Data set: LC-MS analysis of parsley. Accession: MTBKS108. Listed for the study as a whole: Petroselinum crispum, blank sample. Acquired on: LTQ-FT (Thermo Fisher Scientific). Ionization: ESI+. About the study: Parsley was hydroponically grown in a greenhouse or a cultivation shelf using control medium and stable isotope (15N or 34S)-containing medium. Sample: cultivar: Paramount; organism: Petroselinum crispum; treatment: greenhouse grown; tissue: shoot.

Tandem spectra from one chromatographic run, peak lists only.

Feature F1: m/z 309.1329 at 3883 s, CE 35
[119.0946 <19> 199.1720 <7> 203.1224 <15> 211.1362 <10> 213.1273 <22> 217.2114 <8> 229.1576 <100> 245.0939 <20> 273.1368 <8> 291.1660 <19>]

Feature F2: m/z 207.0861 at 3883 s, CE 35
[88.9719 <19> 128.9549 <30> 133.0964 <55> 144.9771 <32> 147.0483 <29> 149.0043 <11> 151.0711 <100> 176.0227 <17> 179.0618 <9> 189.0221 <99>]

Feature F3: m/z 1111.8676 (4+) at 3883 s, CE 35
[639.5371 <5> 648.4690 <10> 695.9980 <9> 704.9865 <21> 859.4520 <7> 1012.7651 <13> 1364.3035 <8> 1408.7694 <9> 1518.5183 <100> 1575.1779 <5>]

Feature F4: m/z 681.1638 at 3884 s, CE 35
[258.0663 <2> 286.1173 <7> 301.1701 <100> 405.1457 <2> 463.1285 <3> 531.2480 <3> 549.0359 <45> 595.0971 <8> 662.6372 <4>]

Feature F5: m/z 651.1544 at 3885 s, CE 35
[271.0787 <100> 272.1176 <100> 433.4017 <5> 434.1103 <6> 476.1469 <8> 502.2014 <3> 519.0790 <32> 520.1959 <98> 566.1725 <10> 634.2453 <3>]

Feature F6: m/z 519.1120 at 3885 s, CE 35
[271.0201 <100> 433.1132 <21> 475.1476 <3> 501.1564 <4>]

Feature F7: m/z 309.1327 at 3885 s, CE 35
[119.0595 <16> 199.1268 <13> 203.0907 <15> 211.1577 <8> 213.1081 <21> 217.0938 <10> 229.1574 <100> 245.0387 <27> 273.0988 <10> 291.1075 <18>]

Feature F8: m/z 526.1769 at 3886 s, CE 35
[253.2280 <36> 308.2356 <33> 436.0751 <28> 437.2934 <28> 438.5275 <43> 465.3190 <27> 466.2360 <32> 498.4326 <37> 507.2843 <50> 508.2730 <100>]

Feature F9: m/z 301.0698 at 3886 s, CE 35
[283.2413 <6> 286.0214 <100> 287.0643 <7>]

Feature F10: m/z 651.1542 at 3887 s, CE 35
[271.0486 <100> 272.0370 <84> 404.2390 <3> 433.1231 <3> 434.1860 <5> 476.0647 <4> 519.2386 <34> 520.0988 <79> 565.2371 <2> 566.0748 <8>]

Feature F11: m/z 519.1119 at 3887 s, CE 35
[271.0898 <100> 433.0636 <22> 475.2972 <2> 501.0292 <3>]

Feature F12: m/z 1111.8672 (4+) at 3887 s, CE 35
[565.3324 <9> 648.7047 <17> 682.2415 <9> 704.9471 <32> 988.2375 <13> 1012.5645 <15> 1050.8527 <8> 1363.5170 <27> 1408.5803 <17> 1518.3452 <100>]

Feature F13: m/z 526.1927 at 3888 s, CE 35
[306.3132 <33> 355.2294 <41> 362.3050 <35> 466.4695 <46> 477.2761 <34> 482.5822 <33> 483.4877 <35> 490.5489 <31> 508.2523 <100> 509.3704 <43>]

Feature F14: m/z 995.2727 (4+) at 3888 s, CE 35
[775.4254 <43> 833.2274 <48> 858.8950 <48> 909.1329 <100> 975.3503 <69> 1069.3458 <67> 1080.2122 <59> 1116.9954 <41> 1130.1957 <59> 1214.9855 <37>]

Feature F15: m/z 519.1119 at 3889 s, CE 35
[271.0688 <100> 433.0741 <22> 475.1262 <4> 501.0109 <3>]

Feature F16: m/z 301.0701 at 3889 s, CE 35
[283.2245 <4> 286.0396 <100> 287.0414 <7>]

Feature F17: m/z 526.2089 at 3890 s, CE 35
[366.2654 <57> 367.4277 <64> 373.2821 <58> 444.8604 <30> 472.3392 <31> 491.3283 <29> 495.7960 <41> 507.7282 <73> 508.3532 <100> 509.1459 <51>]

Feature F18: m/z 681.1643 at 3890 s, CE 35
[286.0892 <9> 301.1718 <100> 463.0426 <2> 505.2175 <5> 531.1199 <3> 549.0687 <60> 551.2261 <3> 595.1482 <6> 663.3047 <4>]

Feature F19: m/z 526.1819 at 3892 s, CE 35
[178.0797 <31> 252.1998 <28> 273.0869 <42> 354.3313 <41> 435.6710 <35> 452.2733 <21> 465.2283 <29> 467.4567 <55> 507.6194 <100> 508.3976 <53>]

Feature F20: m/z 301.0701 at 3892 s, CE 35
[282.3530 <2> 283.1724 <4> 286.0218 <100> 287.0623 <7>]

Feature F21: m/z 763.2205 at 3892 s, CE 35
[271.0978 <40> 515.3257 <36> 601.4063 <100> 627.9716 <28> 701.2990 <40> 704.2927 <33> 709.0053 <27> 735.4296 <26> 738.5783 <45> 754.5610 <26>]

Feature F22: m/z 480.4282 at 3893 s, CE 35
[346.3359 <26> 423.3654 <100> 428.3829 <43> 434.2332 <27> 446.1974 <46> 447.3292 <34> 448.2005 <35> 462.3462 <93> 463.2997 <33> 472.3659 <59>]

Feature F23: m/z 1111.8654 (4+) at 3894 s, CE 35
[634.4764 <7> 696.0344 <7> 704.7775 <50> 907.2837 <8> 1012.5588 <16> 1363.8993 <9> 1379.3928 <6> 1423.7677 <6> 1518.2197 <100> 1518.9091 <12>]

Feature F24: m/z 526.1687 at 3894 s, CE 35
[212.8702 <51> 251.8767 <34> 363.2866 <31> 365.2297 <49> 389.0918 <27> 396.7516 <41> 437.4395 <61> 468.2209 <43> 481.7424 <40> 508.4793 <100>]

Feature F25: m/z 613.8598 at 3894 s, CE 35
[208.9524 <50> 311.2867 <39> 383.2614 <39> 479.1355 <31> 540.5187 <35> 553.8340 <71> 567.5928 <34> 576.9238 <45> 595.2822 <100> 596.0737 <33>]

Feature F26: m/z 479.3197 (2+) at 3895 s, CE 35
[146.9742 <31> 385.3785 <31> 402.1806 <47> 446.2304 <75> 455.1175 <53> 461.5257 <32> 490.3233 <52> 516.1932 <96> 517.4071 <36> 560.3323 <100>]

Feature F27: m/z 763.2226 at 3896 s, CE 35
[271.2849 <95> 407.2946 <51> 472.4739 <100> 501.4669 <54> 518.9767 <86> 601.6234 <66> 710.0468 <63> 727.4186 <50> 739.8096 <72> 740.6247 <74>]

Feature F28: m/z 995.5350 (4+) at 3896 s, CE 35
[491.2618 <17> 815.4481 <25> 958.8809 <19> 1067.1714 <100> 1069.5688 <57> 1080.7754 <39> 1129.9098 <19> 1183.3400 <22> 1186.5330 <37> 1215.0100 <23>]

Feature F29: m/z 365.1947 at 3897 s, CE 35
[202.9446 <24> 237.7890 <9> 263.1011 <12> 265.2552 <16> 277.2570 <11> 289.2075 <10> 307.3829 <25> 347.2691 <100> 348.7484 <11> 356.3403 <12>]

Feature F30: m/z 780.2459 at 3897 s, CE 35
[400.4758 <21> 435.3136 <26> 476.1362 <20> 494.1625 <31> 598.5303 <25> 599.2070 <100> 606.3836 <19> 618.2835 <45> 705.3407 <17> 762.2424 <67>]

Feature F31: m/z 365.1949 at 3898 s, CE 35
[185.0926 <8> 277.0945 <7> 293.2554 <12> 305.1841 <10> 307.2169 <21> 319.1638 <10> 321.2329 <8> 329.1257 <7> 347.1494 <100> 356.0212 <6>]

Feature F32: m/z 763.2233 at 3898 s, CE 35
[271.3377 <45> 401.2734 <30> 434.9406 <25> 492.5159 <26> 519.1213 <23> 520.2932 <20> 601.5405 <21> 642.2549 <27> 709.4899 <31> 745.2344 <100>]

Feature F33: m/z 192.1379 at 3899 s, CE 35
[59.9643 <5> 133.0226 <100> 146.0027 <2> 146.9608 <3> 147.9948 <3> 150.0827 <26> 151.1232 <14> 163.9847 <2>]

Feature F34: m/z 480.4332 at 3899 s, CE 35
[146.9559 <36> 172.9693 <28> 329.4007 <34> 384.2522 <36> 434.2880 <48> 445.3648 <33> 446.1682 <62> 447.3047 <92> 456.1086 <28> 462.3140 <100>]

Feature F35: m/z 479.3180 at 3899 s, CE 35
[297.2454 <29> 323.0604 <20> 339.3099 <25> 341.2520 <22> 391.3525 <21> 402.2773 <79> 421.4124 <36> 446.3022 <78> 455.3414 <100> 461.1550 <70>]

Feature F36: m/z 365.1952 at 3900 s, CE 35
[202.8312 <7> 295.2530 <5> 305.2144 <5> 307.2294 <8> 319.2758 <10> 323.4020 <5> 329.1042 <4> 345.3627 <3> 347.0183 <100> 347.9376 <6>]

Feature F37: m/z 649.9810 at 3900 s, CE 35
[271.1085 <100> 473.2256 <34> 501.0937 <23> 515.1959 <30> 534.4531 <31> 536.5416 <25> 605.2372 <24> 606.3885 <48> 621.3038 <23> 631.3593 <64>]

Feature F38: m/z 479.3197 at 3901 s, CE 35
[146.9977 <50> 175.0096 <32> 317.1504 <39> 348.9720 <42> 375.1950 <36> 402.3495 <44> 428.4326 <62> 446.3551 <100> 455.2558 <97> 461.2691 <98>]

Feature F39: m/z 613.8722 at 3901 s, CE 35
[299.1070 <11> 399.2397 <11> 441.2628 <11> 467.1055 <16> 539.1898 <17> 552.2839 <11> 553.4019 <14> 569.2787 <21> 595.2922 <100> 596.2889 <24>]

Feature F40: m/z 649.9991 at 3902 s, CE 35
[265.2283 <21> 271.0928 <95> 272.0493 <36> 393.4149 <34> 402.0359 <22> 414.2455 <22> 433.0456 <39> 574.0078 <21> 631.3364 <100> 632.2272 <57>]

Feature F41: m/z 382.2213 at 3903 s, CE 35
[164.9984 <13> 293.1621 <11> 310.8723 <17> 318.8095 <10> 336.2145 <21> 346.3952 <15> 352.1900 <11> 363.2074 <48> 364.2832 <100> 365.2258 <67>]

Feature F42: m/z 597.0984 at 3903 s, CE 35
[295.0598 <14> 301.3115 <16> 389.0060 <16> 433.0379 <100> 536.0090 <22> 537.2942 <24> 551.2833 <20> 553.1037 <86> 578.6899 <14> 579.3720 <39>]

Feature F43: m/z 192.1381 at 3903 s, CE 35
[60.0110 <5> 133.0001 <100> 146.9534 <3> 148.0941 <3> 150.0130 <31> 151.0994 <12> 164.1081 <2> 174.0210 <4>]

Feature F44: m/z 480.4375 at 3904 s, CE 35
[147.0739 <21> 172.8314 <25> 323.2823 <19> 341.1261 <21> 345.2792 <23> 420.2076 <24> 423.0000 <22> 445.3546 <19> 462.1993 <100> 463.1946 <35>]

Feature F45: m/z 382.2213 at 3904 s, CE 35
[294.0082 <7> 298.7485 <10> 322.2812 <14> 324.1479 <7> 326.2261 <12> 336.0031 <8> 346.6745 <11> 363.7526 <18> 364.4185 <100> 365.3098 <47>]

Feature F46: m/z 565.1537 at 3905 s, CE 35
[271.0550 <100> 403.1364 <3> 433.1152 <49> 529.1956 <2> 547.2554 <3>]

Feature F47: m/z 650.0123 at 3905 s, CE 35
[271.0859 <34> 347.3262 <43> 365.2146 <36> 429.1745 <44> 509.6705 <41> 549.2237 <38> 575.3050 <59> 616.9789 <83> 631.1431 <100> 632.4503 <66>]

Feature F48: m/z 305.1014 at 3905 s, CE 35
[203.0904 <100>]

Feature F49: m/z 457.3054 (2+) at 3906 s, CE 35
[146.9765 <49> 411.3052 <38> 428.4185 <38> 439.3061 <77> 446.3687 <99> 472.2759 <56> 490.1521 <100> 516.3779 <89> 534.3221 <62> 560.2880 <63>]

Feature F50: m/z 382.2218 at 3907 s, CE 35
[227.0526 <9> 253.2487 <10> 303.2144 <9> 336.0408 <20> 346.4030 <16> 347.1044 <7> 352.6865 <16> 363.7568 <31> 364.4019 <78> 365.1061 <100>]

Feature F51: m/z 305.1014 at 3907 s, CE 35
[202.9803 <100>]

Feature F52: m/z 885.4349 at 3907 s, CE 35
[602.3448 <6> 634.3176 <15> 688.3425 <2> 705.3493 <9> 723.3137 <100> 831.5374 <7> 849.3270 <5> 867.2690 <4>]

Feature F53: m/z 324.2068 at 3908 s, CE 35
[212.0980 <4> 268.1224 <100>]

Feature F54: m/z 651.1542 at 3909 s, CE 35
[271.0252 <100> 433.0535 <5> 475.2142 <3> 519.0753 <67> 565.1053 <6>]

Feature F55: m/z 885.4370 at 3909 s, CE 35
[602.3710 <8> 634.3610 <15> 688.4692 <2> 705.2728 <9> 723.2986 <100> 747.2697 <4> 831.3901 <5> 849.3196 <5> 867.3531 <3>]

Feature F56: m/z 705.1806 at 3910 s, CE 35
[359.1682 <81> 427.3411 <55> 439.4899 <60> 487.3138 <65> 573.1979 <60> 619.2930 <88> 640.8604 <70> 661.3858 <57> 686.5291 <92> 687.4478 <100>]

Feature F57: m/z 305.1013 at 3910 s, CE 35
[202.9942 <100> 286.9961 <3>]

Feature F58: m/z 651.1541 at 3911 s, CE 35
[271.0383 <100> 403.1143 <2> 433.0826 <5> 475.1454 <3> 519.0759 <66> 565.0656 <7>]

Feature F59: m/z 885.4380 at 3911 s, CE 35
[602.4529 <7> 634.3885 <14> 705.3148 <9> 723.3276 <100> 747.3702 <3> 831.4862 <7> 849.3542 <6> 867.4653 <3>]

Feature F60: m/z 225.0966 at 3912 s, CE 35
[104.9200 <11> 147.0086 <10> 164.9123 <10> 179.1161 <12> 182.9137 <14> 183.9893 <30> 189.0821 <16> 196.8243 <13> 207.0455 <100> 209.0972 <51>]

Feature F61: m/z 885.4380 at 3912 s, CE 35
[602.6557 <4> 603.4310 <7> 634.3734 <4> 635.4015 <15> 706.2885 <13> 723.5313 <30> 724.3204 <100> 748.4079 <3> 832.4842 <6> 850.3591 <6>]

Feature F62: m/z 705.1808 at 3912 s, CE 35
[365.7765 <39> 431.3801 <47> 447.0728 <35> 577.3836 <35> 583.4124 <49> 591.6235 <41> 638.4210 <51> 672.9666 <42> 686.3745 <80> 687.2523 <100>]

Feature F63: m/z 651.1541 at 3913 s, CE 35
[271.0640 <100> 403.1934 <3> 433.1652 <5> 475.1770 <3> 519.1379 <66> 565.1371 <5> 633.1919 <2>]

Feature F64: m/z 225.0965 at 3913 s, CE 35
[104.9175 <7> 147.0493 <9> 165.0751 <14> 179.1053 <14> 182.9711 <20> 183.9628 <34> 189.0579 <19> 207.0084 <100> 208.1026 <19> 209.0676 <45>]

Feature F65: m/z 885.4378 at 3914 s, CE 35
[603.3781 <9> 634.4438 <3> 635.3514 <16> 706.4572 <9> 723.2589 <16> 724.3344 <100> 748.4755 <5> 832.3196 <8> 850.3086 <7> 868.3919 <3>]

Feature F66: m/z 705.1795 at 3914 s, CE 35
[475.3558 <48> 516.5340 <55> 542.8759 <52> 556.4052 <50> 573.0448 <69> 614.3706 <55> 618.8722 <55> 648.7846 <56> 679.3577 <52> 686.8123 <100>]

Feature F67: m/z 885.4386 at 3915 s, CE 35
[602.4398 <4> 603.4224 <8> 634.5318 <6> 635.3484 <11> 706.3864 <10> 723.3369 <19> 724.4056 <100> 748.2800 <3> 832.3740 <5> 850.3448 <6>]

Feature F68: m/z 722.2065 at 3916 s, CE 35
[376.9889 <11> 382.0458 <9> 399.3117 <10> 425.0189 <9> 524.1145 <13> 540.9014 <100> 598.3252 <21> 677.9202 <23> 704.5197 <26> 710.0594 <10>]

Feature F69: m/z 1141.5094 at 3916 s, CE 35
[704.2731 <6> 850.3856 <60> 892.3274 <3> 903.9927 <3> 904.6553 <4> 961.4248 <8> 979.3051 <100> 1011.6906 <3> 1012.3682 <20> 1066.2145 <6>]

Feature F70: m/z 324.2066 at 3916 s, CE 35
[212.0331 <3> 268.1132 <100>]

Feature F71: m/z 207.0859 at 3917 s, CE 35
[88.8629 <23> 110.9965 <8> 128.9146 <26> 133.0387 <46> 144.9672 <35> 146.9268 <24> 149.0123 <17> 151.0529 <100> 176.0829 <18> 188.9832 <94>]

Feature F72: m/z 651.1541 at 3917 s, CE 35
[271.0555 <100> 272.0155 <100> 404.1840 <4> 433.2310 <4> 434.1301 <4> 476.1024 <5> 502.1282 <4> 519.2651 <33> 520.1262 <94> 565.9881 <11>]

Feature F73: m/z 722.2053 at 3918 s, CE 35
[301.2390 <9> 358.8755 <10> 377.2610 <8> 447.7637 <9> 462.8271 <15> 541.1432 <100> 591.7058 <9> 678.1472 <9> 703.6815 <12> 704.5398 <32>]

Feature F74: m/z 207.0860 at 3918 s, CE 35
[89.0044 <20> 111.0082 <8> 128.8743 <26> 132.9208 <45> 145.0269 <31> 147.0376 <21> 149.0685 <13> 151.0405 <95> 176.0220 <16> 189.0437 <100>]

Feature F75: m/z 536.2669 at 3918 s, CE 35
[267.2650 <2> 326.3000 <2> 354.2557 <9> 372.2468 <100> 390.3210 <4> 518.3116 <5>]

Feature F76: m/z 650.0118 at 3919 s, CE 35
[315.2297 <39> 349.0833 <34> 589.3815 <46> 604.7286 <37> 606.3923 <37> 620.0313 <50> 631.0553 <70> 631.8591 <100> 632.5109 <40> 641.6247 <38>]

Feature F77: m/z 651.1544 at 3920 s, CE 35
[271.0657 <100> 272.1638 <98> 433.0641 <4> 434.2599 <8> 476.1890 <5> 519.0622 <25> 520.1425 <84> 566.1016 <9> 571.2816 <2> 634.1810 <7>]

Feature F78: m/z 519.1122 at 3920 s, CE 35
[271.0513 <100> 433.0819 <20> 475.1988 <4> 501.1886 <3>]

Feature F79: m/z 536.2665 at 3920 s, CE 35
[326.3914 <2> 354.3018 <10> 372.2051 <100> 390.3026 <4> 518.1901 <4>]

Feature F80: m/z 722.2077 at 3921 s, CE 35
[251.1359 <17> 271.0208 <16> 301.1353 <28> 358.9274 <19> 440.3014 <11> 481.1716 <15> 540.8453 <100> 631.5029 <14> 689.3851 <16> 704.4158 <85>]

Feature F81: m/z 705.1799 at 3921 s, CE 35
[335.1642 <31> 386.1226 <30> 440.8732 <49> 498.0352 <29> 553.1013 <36> 669.4954 <32> 674.5732 <43> 679.5697 <33> 687.1312 <100> 688.1384 <77>]

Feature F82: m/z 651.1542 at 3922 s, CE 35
[271.0607 <100> 272.1443 <94> 433.1375 <3> 434.1044 <6> 476.1567 <6> 501.9361 <5> 519.2924 <34> 520.1878 <87> 566.2134 <3> 633.2654 <3>]

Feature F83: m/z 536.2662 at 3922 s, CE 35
[326.3374 <2> 354.2850 <9> 372.2152 <100> 390.2820 <4> 518.3074 <4>]

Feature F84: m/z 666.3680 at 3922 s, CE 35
[233.1326 <20> 324.9327 <39> 419.2198 <16> 453.0480 <25> 469.3667 <100> 486.7911 <26> 631.2974 <50> 638.2720 <19> 648.3004 <57> 649.5710 <26>]

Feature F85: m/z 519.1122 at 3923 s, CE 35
[271.1193 <100> 371.2567 <3> 433.1185 <22> 475.1540 <4> 501.2256 <3>]

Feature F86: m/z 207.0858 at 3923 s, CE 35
[88.8811 <23> 111.0368 <7> 128.9510 <26> 133.0931 <47> 144.9972 <33> 146.9574 <21> 151.0829 <100> 176.0841 <14> 179.0640 <6> 189.0880 <82>]

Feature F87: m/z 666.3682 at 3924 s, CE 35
[307.1998 <22> 325.3210 <45> 468.6988 <19> 469.3555 <53> 578.4651 <14> 602.8184 <19> 606.4337 <21> 630.3326 <16> 631.2507 <100> 648.4284 <94>]

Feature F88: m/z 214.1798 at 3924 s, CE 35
[95.0017 <4> 99.0229 <3> 133.0401 <3> 136.9693 <2> 161.0078 <39> 179.0482 <79> 197.0567 <100>]

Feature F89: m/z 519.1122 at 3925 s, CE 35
[271.0862 <100> 371.3246 <3> 433.1697 <22> 475.1065 <4>]

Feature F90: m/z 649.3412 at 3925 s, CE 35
[271.1299 <79> 441.9000 <22> 575.3859 <49> 589.3487 <39> 599.1924 <26> 603.2349 <48> 605.3570 <41> 613.3392 <37> 630.4053 <77> 631.3782 <100>]

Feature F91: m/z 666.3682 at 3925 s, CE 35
[287.0841 <40> 326.3324 <41> 419.3206 <10> 470.5338 <19> 505.4399 <11> 519.1929 <12> 535.2164 <39> 593.2733 <18> 632.4835 <14> 649.1819 <100>]

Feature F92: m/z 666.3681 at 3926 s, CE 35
[215.2346 <13> 233.1460 <13> 271.0828 <14> 325.2057 <50> 469.2076 <100> 486.0915 <18> 487.0478 <30> 631.2466 <79> 648.2271 <65> 648.8915 <45>]

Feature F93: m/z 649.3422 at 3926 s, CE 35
[271.1252 <100> 392.3876 <14> 475.4548 <15> 491.7211 <33> 518.1500 <18> 527.5386 <15> 533.1450 <15> 561.4658 <16> 613.2542 <15> 630.9670 <76>]

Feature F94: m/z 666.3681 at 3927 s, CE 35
[287.0023 <75> 325.2983 <20> 461.3572 <20> 469.3338 <23> 470.3411 <58> 535.1575 <59> 621.3455 <19> 632.2628 <52> 635.7194 <33> 649.3617 <100>]

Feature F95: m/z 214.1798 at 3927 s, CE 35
[95.0311 <4> 99.0462 <3> 133.1351 <3> 137.1345 <3> 161.1373 <40> 179.0708 <79> 196.2296 <45> 197.1055 <100>]

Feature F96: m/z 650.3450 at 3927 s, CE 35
[242.1211 <14> 271.1560 <41> 467.3837 <16> 492.5085 <11> 519.2164 <49> 544.2895 <10> 561.2175 <12> 568.8561 <11> 606.0951 <10> 632.2859 <100>]

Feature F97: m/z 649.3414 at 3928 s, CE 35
[271.0366 <68> 385.0470 <21> 464.4250 <35> 542.3262 <20> 561.4654 <22> 591.3567 <50> 599.3682 <27> 606.1744 <25> 631.2494 <100> 639.5982 <39>]

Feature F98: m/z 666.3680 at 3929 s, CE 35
[287.1802 <81> 325.1335 <29> 326.3773 <30> 423.3243 <22> 470.3051 <100> 535.2206 <76> 632.3214 <29> 648.8954 <27> 649.5295 <34> 650.1677 <31>]

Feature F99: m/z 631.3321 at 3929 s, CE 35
[215.1384 <27> 307.1931 <79> 323.2935 <56> 349.2968 <20> 391.2614 <30> 415.3530 <74> 433.4323 <62> 451.2626 <100> 469.1047 <44> 613.2429 <53>]

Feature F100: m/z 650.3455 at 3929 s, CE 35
[271.0975 <57> 486.5356 <25> 519.0706 <17> 573.9921 <18> 583.1100 <15> 597.3499 <20> 618.1187 <16> 622.6066 <15> 631.8833 <29> 632.5938 <100>]
